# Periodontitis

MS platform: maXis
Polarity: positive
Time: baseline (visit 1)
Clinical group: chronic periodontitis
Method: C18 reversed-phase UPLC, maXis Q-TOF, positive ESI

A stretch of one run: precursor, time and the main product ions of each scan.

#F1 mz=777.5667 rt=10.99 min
(777.5704;100); (775.5405;3); (774.6391;2); (774.5319;5); (773.6384;3); (708.5519;2); (645.2958;2); (644.2829;3); (643.2854;3); (621.3874;3); (583.4390;2); (577.5190;2); (466.3323;3); (393.2975;2); (385.2236;3); (278.1902;3); (184.0721;7); (161.1107;3); (146.9837;4)

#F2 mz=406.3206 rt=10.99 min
(406.3180;100); (387.3547;13); (387.2857;14); (384.7719;16); (369.2646;35); (353.2774;12); (352.2689;14); (351.2532;16); (295.2921;9); (259.1921;10); (223.0419;16); (219.1206;13); (172.1372;13); (149.0096;16); (130.9996;11)

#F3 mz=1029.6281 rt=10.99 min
(1029.6294;6); (645.2971;11); (644.2972;35); (643.2926;100); (414.2683;7); (413.2675;46); (409.3330;5)

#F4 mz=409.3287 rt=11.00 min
(409.3304;100); (407.3122;2); (406.8154;2); (406.3255;4); (400.1278;3); (371.1364;3); (370.3169;2); (369.2674;3); (363.8247;3); (353.2662;3); (332.9821;3); (228.9729;3); (131.0045;2)

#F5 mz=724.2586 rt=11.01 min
(724.2639;19); (722.3544;3); (687.4876;3); (687.2179;5); (686.2358;13); (685.2296;58); (684.2316;42); (683.2314;100); (670.2027;4); (669.1996;7); (668.1934;4); (667.1992;15); (629.1534;4); (627.1710;8); (543.4944;3); (433.1139;5); (416.0999;4); (415.1052;4); (359.0459;3); (335.0272;4); (333.0410;3); (241.1949;5)

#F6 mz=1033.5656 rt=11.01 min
(1033.5638;14); (1031.6469;3); (1029.6256;3); (646.2968;6); (645.2974;10); (644.2969;55); (643.2919;100); (414.2727;18); (413.2678;69); (301.1432;6)

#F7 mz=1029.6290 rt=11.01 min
(1029.6395;4); (645.2979;10); (644.2971;31); (643.2927;100); (414.2685;4); (413.2658;40); (409.3309;3)

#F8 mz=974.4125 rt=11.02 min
(974.4156;4); (972.5996;12); (971.6943;9); (971.5834;8); (970.7726;3); (970.5544;3); (906.5485;4); (686.2076;3); (685.2263;8); (684.2391;5); (683.2363;13); (682.9794;5); (646.3211;3); (645.3130;10); (644.4255;4); (644.3004;24); (643.2927;100); (591.5207;6); (588.3791;3); (587.3925;4); (398.3242;4); (358.3759;3)

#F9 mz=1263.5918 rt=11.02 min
(1263.6006;21); (646.3144;4); (645.2961;15); (644.2974;40); (643.2927;100); (409.3250;3)

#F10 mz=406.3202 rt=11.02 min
(406.3208;100); (388.2818;42); (387.2847;19); (372.6755;21); (369.3367;21); (369.2681;28); (351.2605;22); (345.2102;19); (259.1679;21); (223.0576;21); (149.0113;23); (131.0025;41); (112.0293;24)

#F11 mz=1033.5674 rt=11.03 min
(1033.5605;11); (1030.6392;4); (1029.6323;4); (661.3057;5); (646.3023;4); (645.3012;8); (644.2982;50); (643.5237;5); (643.3898;4); (643.2897;100); (414.2693;18); (413.2668;66); (409.3340;4); (301.1361;4); (189.0219;5)

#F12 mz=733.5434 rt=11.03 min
(733.5418;100); (731.5864;2); (730.6023;4); (730.5273;2); (683.1553;3); (578.5201;3); (577.5200;3); (325.2757;2); (300.8799;2); (293.2809;2); (261.1322;3); (184.0740;18); (172.0092;4)

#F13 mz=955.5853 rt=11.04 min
(955.5907;100); (953.6636;3); (953.5612;3); (952.5971;4); (924.6814;3); (813.6979;2); (764.0323;3); (734.4417;4); (703.4501;4); (678.3661;3); (677.4059;2); (663.4248;3); (621.3070;4); (413.2744;6); (370.0832;4); (369.2033;3); (337.2429;4); (309.2707;2); (301.1779;5); (259.1820;4); (219.1852;3); (117.0917;3)

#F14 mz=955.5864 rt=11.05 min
(955.5899;100); (953.7355;2); (953.5761;3); (951.6919;2); (801.7134;2); (735.4316;3); (703.4004;2); (678.4072;2); (677.3987;3); (662.4173;3); (572.6028;2); (570.8814;2); (563.4557;3); (473.2586;2); (444.2397;3); (443.2466;5); (413.2726;2); (369.2035;4); (301.1794;2); (260.1691;2); (219.1776;2); (171.0196;2)

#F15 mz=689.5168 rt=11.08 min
(689.5161;100); (687.5560;3); (687.4051;2); (686.4570;5); (686.4130;2); (551.5097;5); (550.4868;5); (549.4857;14); (313.2715;2); (306.2805;3); (264.2687;4); (184.0760;7); (137.1297;6)

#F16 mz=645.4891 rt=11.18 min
(645.4941;100); (643.5157;6); (643.4289;7); (643.2915;5); (642.9272;8); (642.4423;5); (558.7565;6); (508.5033;10); (507.4884;9); (489.8286;8); (473.1182;9); (471.0999;11); (422.2786;9); (350.2404;8); (300.2725;15); (299.2631;21); (172.1094;5)

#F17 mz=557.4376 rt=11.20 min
(557.4424;100); (554.8743;4); (554.3779;4); (480.8043;6); (400.8485;4); (393.3274;5); (382.8401;4); (376.8870;5); (330.8930;5); (314.8665;6); (312.8752;5); (308.8950;4); (240.9235;4); (222.9094;5)

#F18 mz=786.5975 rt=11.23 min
(786.5963;23); (784.5797;12); (784.3658;6); (783.5694;9); (782.5762;14); (726.7071;5); (605.5676;12); (605.5350;6); (603.5381;4); (599.5411;4); (539.3489;5); (461.1884;6); (195.0028;7); (186.0724;6); (185.0754;9); (184.0739;100); (146.9851;4)

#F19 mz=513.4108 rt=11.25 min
(513.4108;100); (471.1089;11); (450.8163;4); (400.8432;3); (339.8828;4); (338.8271;3); (322.8607;3); (172.1176;4); (116.0554;3)

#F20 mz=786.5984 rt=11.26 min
(786.5900;14); (784.5659;9); (784.5077;8); (783.6754;6); (783.5605;12); (782.5724;13); (605.5566;6); (603.5242;5); (578.5165;9); (468.2709;5); (441.2339;10); (413.2748;5); (351.2725;8); (350.2628;5); (185.0798;11); (184.0746;100); (146.9781;5); (124.9971;12)

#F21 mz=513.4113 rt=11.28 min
(513.4122;100); (510.5941;9); (494.4552;7); (474.0959;7); (472.1079;9); (471.0958;9); (464.8551;7); (450.8275;12); (441.2921;7); (308.8962;6)

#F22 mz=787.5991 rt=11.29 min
(787.5885;16); (785.6336;5); (785.5635;9); (784.5812;7); (783.5644;8); (728.6889;5); (723.4363;8); (605.5457;6); (601.5027;5); (340.2875;6); (185.0761;16); (184.0738;100)

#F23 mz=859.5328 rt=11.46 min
(859.5322;9); (846.6211;4); (845.7225;4); (845.6304;9); (844.6068;28); (539.5169;8); (538.5237;18); (522.5110;4); (521.5129;8); (520.5120;40); (503.5054;4); (502.4988;10); (490.5055;5); (441.3019;6); (283.2815;4); (283.0193;12); (282.2781;20); (266.2721;5); (265.2694;19); (264.2676;100); (253.2741;5); (252.2672;7)

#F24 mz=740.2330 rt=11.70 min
(738.5204;19); (737.5176;32); (703.2216;9); (702.2106;20); (701.2062;54); (700.2103;45); (699.2076;100); (683.1745;11); (643.1391;9); (469.2927;9); (451.0971;19); (449.0935;40); (433.0840;17); (431.0828;29); (417.1040;12); (416.1197;7); (415.1109;10); (375.0242;8); (365.0382;13); (347.0318;9); (198.9737;11); (184.0758;17)

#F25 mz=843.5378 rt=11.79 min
(843.5383;100); (841.6400;8); (779.5825;7); (778.6603;5); (778.5583;5); (737.5087;5); (711.5574;6); (710.5453;21); (709.5186;13); (528.0118;9); (455.3184;5); (323.2230;10); (184.0689;9)

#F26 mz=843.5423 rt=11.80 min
(843.5430;100); (841.1758;2); (836.0194;2); (831.7285;2); (814.0452;2); (777.5545;2); (737.5003;2); (710.5428;9); (709.6160;3); (682.5117;2); (615.2734;2); (603.2931;3); (515.2222;2); (455.3212;3); (424.3872;2); (380.2125;2); (365.1034;2); (347.0901;4); (341.2071;2); (289.0931;2); (279.2584;2); (191.1051;2)

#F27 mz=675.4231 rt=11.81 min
(675.4233;100); (673.4773;4); (672.3158;4); (541.3500;3); (538.4892;8); (537.4869;24); (473.1192;5); (462.1281;3); (420.1967;3); (419.1758;5); (311.8411;4); (268.2574;3); (151.1545;4); (137.1391;3)

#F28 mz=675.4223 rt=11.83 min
(675.4243;100); (673.5026;9); (539.2991;4); (538.4874;4); (537.4869;10); (534.5497;3); (467.8148;3); (422.8247;3); (419.1866;2); (389.2159;3); (389.1746;3); (313.2725;3); (302.1348;3); (299.2542;3); (285.1085;4); (283.2852;2); (268.2642;4); (253.1380;3); (184.0710;3); (123.1130;4); (119.1060;3); (109.1091;4)

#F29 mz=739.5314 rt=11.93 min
(739.5280;100); (737.7865;5); (737.5607;14); (737.5087;12); (736.5656;20); (716.0932;4); (681.1362;4); (675.4261;7); (576.5009;5); (574.5070;8); (499.3268;5); (498.3073;8); (497.3065;23); (485.2957;5); (484.2956;12); (483.2903;35); (475.3170;4); (300.2692;4); (299.2514;7); (239.2347;8); (198.9705;4); (184.0726;5)

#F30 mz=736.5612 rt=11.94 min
(736.5691;86); (733.6118;18); (733.5379;24); (730.6198;28); (511.2870;28); (498.3028;27); (497.3087;100); (497.0033;25); (495.7849;28); (484.2835;43); (483.2924;38); (461.2970;17); (299.2587;17); (239.2215;41); (198.9786;30); (185.0407;16); (184.0688;21); (167.9722;18); (151.1523;23)

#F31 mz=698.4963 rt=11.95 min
(698.4979;53); (695.5793;12); (695.4411;8); (654.4523;14); (653.4355;35); (559.4717;8); (553.5936;9); (553.5405;16); (537.4905;9); (528.2265;9); (519.3652;11); (418.8825;8); (385.2789;8); (184.0717;11); (164.0091;18); (135.0812;11); (130.0639;8); (129.0563;10); (120.9651;10); (120.0929;35); (119.0856;100); (117.0807;8)

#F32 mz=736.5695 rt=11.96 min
(736.5671;100); (734.6095;15); (734.5672;9); (734.5296;10); (675.4437;9); (577.4913;10); (502.8163;15); (498.2938;15); (497.3090;57); (484.2913;16); (483.2935;35); (469.2738;13); (461.3225;14); (428.3208;15); (313.2647;9); (285.1647;16); (239.2330;10); (185.0762;12); (184.0728;10)

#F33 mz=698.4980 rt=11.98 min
(698.4939;23); (695.4615;7); (664.4373;7); (654.4368;15); (653.4385;10); (554.5325;14); (553.5295;14); (537.4888;12); (401.2057;7); (367.2992;7); (339.2900;7); (328.3130;8); (326.3051;9); (239.2323;9); (164.0091;12); (135.0794;8); (129.0529;9); (121.0999;8); (120.9642;14); (120.0894;9); (119.0851;100); (107.0848;7)

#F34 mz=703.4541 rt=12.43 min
(703.4528;100); (701.5002;8); (701.4608;5); (700.4902;6); (635.5084;4); (634.5185;3); (565.5217;4); (563.4938;4); (540.5839;4); (537.4865;3); (430.9067;5); (424.3544;4); (419.1862;8); (226.9518;3); (184.0769;12)

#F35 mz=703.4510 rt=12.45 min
(703.4531;100); (700.4841;3); (699.9954;3); (663.4484;2); (633.4979;2); (569.3823;3); (563.5095;3); (560.4807;2); (549.5068;3); (537.4857;3); (522.5280;3); (495.2612;5); (482.8237;3); (419.1937;3); (364.2627;3); (353.3071;3); (325.2738;3); (226.9462;4); (195.0053;2); (185.0780;3); (184.0733;16); (158.9616;2)

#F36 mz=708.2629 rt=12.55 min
(708.2657;23); (671.2195;9); (670.2365;16); (669.7413;3); (669.2350;52); (668.7387;15); (668.2397;58); (667.7370;17); (667.2405;100); (654.2035;9); (653.2061;17); (652.2083;10); (651.2063;29); (613.1737;4); (611.1761;7); (433.1212;8); (417.1158;4); (415.1104;5); (383.0858;6); (333.0697;4); (315.0570;5); (299.0261;7)

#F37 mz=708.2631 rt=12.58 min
(708.2625;28); (672.2206;4); (671.2178;10); (670.2328;23); (669.7365;6); (669.2310;68); (668.7364;14); (668.2396;56); (667.7379;22); (667.2376;100); (654.2098;5); (653.2053;23); (652.2105;7); (651.2053;30); (611.1726;5); (433.1204;6); (417.1138;6); (415.1073;6); (383.0835;5); (333.0673;5); (315.0549;6); (299.0281;6)

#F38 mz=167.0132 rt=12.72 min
(162.0092;13); (152.9989;8); (145.9757;8); (143.9974;43); (138.9846;7); (134.9883;13); (134.9396;5); (133.9762;13); (127.9865;13); (125.9870;100); (84.9613;10)

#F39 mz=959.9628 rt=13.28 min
(959.9633;100); (886.5922;10); (877.6204;8); (876.6163;5); (762.7531;10); (739.1514;8); (737.6329;8)

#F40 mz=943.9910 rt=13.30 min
(943.9936;100); (911.7815;8); (873.9840;8); (867.5640;8); (800.9302;8); (730.2364;8); (696.1378;11)
